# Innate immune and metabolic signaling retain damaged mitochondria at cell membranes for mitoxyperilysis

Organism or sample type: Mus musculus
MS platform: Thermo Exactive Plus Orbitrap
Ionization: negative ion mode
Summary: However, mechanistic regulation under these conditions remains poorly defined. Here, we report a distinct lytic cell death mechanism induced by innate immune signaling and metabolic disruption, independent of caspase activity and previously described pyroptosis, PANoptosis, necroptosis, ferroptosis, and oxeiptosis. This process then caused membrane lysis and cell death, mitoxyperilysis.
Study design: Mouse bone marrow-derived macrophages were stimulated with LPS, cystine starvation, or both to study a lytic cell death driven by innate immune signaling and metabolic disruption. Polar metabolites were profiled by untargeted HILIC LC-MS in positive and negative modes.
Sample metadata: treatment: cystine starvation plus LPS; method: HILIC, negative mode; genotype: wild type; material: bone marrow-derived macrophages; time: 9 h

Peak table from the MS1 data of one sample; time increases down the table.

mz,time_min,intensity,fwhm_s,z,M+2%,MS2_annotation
245.0429,15.98,4.6e6,9,-,-,C6H14O8P-
387.0260,16.01,2.8e8,56,1,2,
305.0229,16.01,2.5e8,56,1,-,
469.0288,16.01,2.1e8,32,1,2,
551.0312,16.01,1.7e8,32,1,3,
223.0199,16.01,1.2e8,59,1,-,
142.0202,16.01,2.3e7,59,1,-,
217.1192,16.05,1.7e6,9,-,-,
811.1154,16.13,1.4e7,16,1,3,
893.1194,16.13,6.1e6,16,1,6,
730.1150,16.13,5.3e6,16,1,-,
787.0714,16.13,1.3e6,13,-,-,
237.0512,16.16,1.1e6,7,-,-,
237.0912,16.20,2.1e9,11,1,4,C8H18N2O4S [M-H]-
319.0944,16.20,7.2e8,11,1,4,
497.1715,16.20,2.1e8,9,1,8,
401.0975,16.20,1.1e8,11,1,4,
483.1002,16.20,8.4e7,11,1,4,
295.0499,16.20,5.6e7,9,1,30,
565.1040,16.20,5.2e7,13,1,3,
661.1790,16.20,3.3e7,9,1,8,
579.1752,16.20,2.4e7,9,1,-,
79.9567,16.20,2.3e7,11,-,-,
743.1828,16.20,1.5e7,11,1,8,
839.2602,16.20,8.5e6,9,-,-,
825.1868,16.20,7.6e6,11,1,-,
238.0916,16.20,7.5e6,11,-,-,
238.0886,16.20,7.3e6,9,-,-,
459.0557,16.20,6.0e6,9,1,31,
377.0529,16.20,5.3e6,9,-,-,
305.0785,16.20,4.4e6,11,1,-,
541.0583,16.20,3.8e6,11,1,39,
320.0930,16.20,3.8e6,16,-,-,
79.9561,16.20,3.6e6,16,-,-,
623.0636,16.20,2.6e6,11,1,32,
124.0073,16.20,2.6e6,11,-,-,
379.0497,16.20,2.2e6,9,-,-,
637.1346,16.20,2.1e6,9,-,-,
705.0675,16.20,1.8e6,16,1,32,
68.3866,16.20,1.3e6,9,-,-,
92.9279,16.20,1.0e6,16,-,-,
647.1078,16.24,3.3e7,16,1,4,
729.1116,16.24,2.4e7,16,-,-,
91.6326,16.24,1.2e6,14,-,-,
217.1193,16.27,1.7e6,9,-,-,
187.1088,16.27,1.4e6,11,-,-,
253.0861,16.31,1.0e6,9,-,-,
269.1116,16.31,9.8e5,9,-,-,
455.0133,16.35,2.1e6,48,1,-,
537.0157,16.35,1.8e6,87,-,-,
701.0249,16.35,1.3e6,48,1,-,
470.0322,16.39,2.8e7,150,-,-,
306.0263,16.39,2.1e7,171,-,-,
553.0358,16.39,5.3e6,145,1,-,
291.0071,16.39,1.9e6,87,-,-,
838.0473,16.39,1.5e6,42,1,-,
692.9927,16.39,1.2e6,48,1,-,
388.0294,16.43,3.0e7,155,1,-,
879.0482,16.43,1.3e7,46,1,-,
255.0961,16.43,1.5e6,9,-,-,
225.0240,16.43,1.3e6,164,-,-,
173.0931,16.46,2.0e6,12,-,-,
217.1192,16.46,1.9e6,11,-,-,
299.1223,16.46,1.4e6,11,-,-,
879.5502,16.46,9.4e5,39,-,-,
289.0804,16.50,1.3e6,9,-,-,
690.9963,16.62,4.1e6,48,1,-,
60.0166,16.62,1.7e6,14,-,-,
855.0043,16.62,1.6e6,30,-,-,
527.9904,16.62,9.2e5,30,-,-,
141.0169,16.66,5.4e8,200,-,-,
387.0260,16.66,2.7e8,157,-,-,
305.0229,16.66,2.5e8,174,-,-,
469.0288,16.66,2.0e8,153,-,-,
551.0312,16.66,1.7e8,150,1,-,
633.0366,16.66,1.1e8,153,1,4,
715.0405,16.66,8.0e7,122,1,5,
797.0443,16.66,2.5e7,46,1,6,
224.0232,16.66,6.8e6,181,1,-,
471.0332,16.66,4.9e6,153,-,-,
373.0104,16.66,2.2e6,143,-,-,
190.0155,16.70,5.4e6,12,-,-,
307.0268,16.70,3.3e6,174,1,-,
354.0216,16.70,2.8e6,12,-,-,
436.0245,16.70,2.6e6,12,1,-,
518.0269,16.70,2.6e6,12,-,-,
600.0308,16.70,2.4e6,12,1,-,
682.0363,16.70,1.6e6,12,1,-,
272.0183,16.70,9.4e5,12,-,-,
335.0893,16.74,2.4e6,9,-,-,
108.0124,16.74,1.8e6,12,-,-,
764.0405,16.74,1.4e6,12,1,-,
253.0862,16.74,9.4e5,9,-,-,
308.0984,16.81,7.0e6,12,1,-,C11H18NO9-
390.1017,16.81,2.1e6,14,1,-,
383.1491,16.81,1.4e6,9,-,-,
60.0166,16.89,2.0e6,48,-,-,
416.0524,16.93,3.0e6,14,1,-,
334.0495,16.93,2.8e6,11,1,-,
580.0590,16.93,2.5e6,14,1,-,
498.0552,16.93,2.5e6,11,1,-,
203.1037,16.93,2.1e6,9,-,-,
662.0628,16.93,1.7e6,11,1,-,
285.1065,16.93,1.6e6,9,-,-,
744.0666,16.93,1.5e6,11,1,-,
252.0463,16.93,1.0e6,11,-,-,
170.0435,16.97,8.1e6,14,1,-,
232.9752,17.00,7.5e6,11,1,10,
478.9840,17.00,6.8e6,16,1,-,
396.9813,17.00,2.4e6,11,1,15,
314.9782,17.00,2.2e6,9,-,-,
560.9879,17.00,1.3e6,14,-,-,
208.9309,17.00,1.2e6,9,-,-,
598.0362,17.00,1.2e6,11,-,-,
516.0323,17.00,1.2e6,9,-,-,
434.0299,17.00,1.1e6,11,-,-,
212.0652,17.04,9.0e7,11,1,1,
88.0402,17.04,3.3e7,11,1,-,
376.0714,17.04,3.1e7,11,1,1,
458.0742,17.04,3.0e7,11,1,2,
540.0766,17.04,2.8e7,11,1,3,
130.0622,17.04,2.5e7,11,1,-,
622.0820,17.04,2.4e7,11,1,4,
704.0859,17.04,2.1e7,11,1,4,
294.0682,17.04,1.8e7,11,1,-,
786.0897,17.04,1.1e7,11,1,6,
283.1133,17.04,7.2e6,9,-,-,
868.0937,17.04,4.7e6,11,1,10,
693.1313,17.04,3.7e6,9,1,-,
611.1273,17.04,3.4e6,9,-,-,
529.1218,17.04,3.2e6,9,-,-,
447.1194,17.04,2.9e6,7,-,-,
775.1352,17.04,2.6e6,9,1,-,
188.0208,17.04,2.2e6,11,-,-,
857.1391,17.04,1.9e6,9,-,-,
680.0418,17.04,1.3e6,11,-,-,
219.0986,17.08,1.7e6,7,-,-,
301.1016,17.08,9.3e5,7,-,-,
116.9725,17.23,3.6e7,9,1,32,
362.9816,17.23,1.7e7,64,1,29,
444.9845,17.23,1.3e7,64,1,31,
280.9784,17.23,1.3e7,9,1,28,
319.0943,17.23,1.1e7,9,-,-,
526.9869,17.23,9.3e6,74,-,-,
608.9907,17.23,6.5e6,74,-,-,
198.9754,17.23,3.9e6,14,1,29,
528.9837,17.23,2.8e6,16,-,-,
773.0003,17.23,2.5e6,25,-,-,
127.0012,17.23,2.1e6,58,1,-,
610.9887,17.23,2.1e6,21,-,-,
92.9279,17.23,2.0e6,14,-,-,
483.1001,17.23,1.3e6,14,-,-,
338.9370,17.23,1.1e6,14,-,-,
257.0753,17.27,9.2e5,9,-,-,
446.0630,17.31,4.8e6,21,1,-,
205.0829,17.31,3.8e6,9,-,-,
287.0858,17.31,2.3e6,7,-,-,
303.0695,17.31,1.5e6,12,-,-,
200.0540,17.35,2.8e7,21,1,1,
118.0510,17.35,1.2e7,21,1,-,
528.0655,17.35,4.0e6,21,1,-,
281.0877,17.35,2.7e6,12,1,-,
692.0748,17.35,2.5e6,21,1,-,
442.1564,17.35,2.2e6,12,1,-,
382.1353,17.35,2.1e6,14,-,-,
179.0561,17.35,2.0e6,14,-,-,
363.0908,17.35,1.3e6,12,1,-,
221.0665,17.35,1.3e6,12,-,-,
263.0769,17.35,1.2e6,14,-,-,
524.1585,17.35,1.1e6,14,-,-,
418.1117,17.35,1.1e6,14,-,-,
170.0435,17.39,7.8e6,12,1,-,
416.0524,17.39,4.3e6,12,1,-,
364.0601,17.39,4.2e6,21,1,-,
498.0552,17.39,4.1e6,12,1,-,
580.0590,17.39,4.0e6,12,1,-,
334.0495,17.39,3.8e6,12,1,-,
662.0627,17.39,3.5e6,12,1,-,
610.0708,17.39,3.2e6,21,1,-,
282.0568,17.39,2.9e6,21,1,-,
744.0665,17.39,2.5e6,12,1,-,
259.0908,17.39,1.8e6,18,-,-,
774.0787,17.39,1.7e6,23,1,-,
241.0804,17.39,1.7e6,9,-,-,
159.0775,17.39,1.4e6,9,-,-,
252.0463,17.39,1.4e6,12,-,-,
826.0704,17.39,1.1e6,12,1,-,
88.0402,17.43,2.9e6,12,-,-,
246.1092,17.43,1.4e6,9,-,-,
156.0279,17.46,1.0e7,14,1,-,
648.0472,17.46,5.7e6,14,1,4,
74.0244,17.46,5.4e6,16,-,-,
238.0307,17.46,1.8e6,14,1,-,
271.0908,17.46,1.3e6,9,-,-,
402.0368,17.50,7.4e6,14,1,1,
566.0433,17.50,6.7e6,14,1,5,
484.0395,17.50,6.7e6,14,1,3,
320.0338,17.50,6.2e6,14,1,-,
730.0510,17.50,4.5e6,14,1,6,
812.0549,17.50,1.6e6,16,1,-,
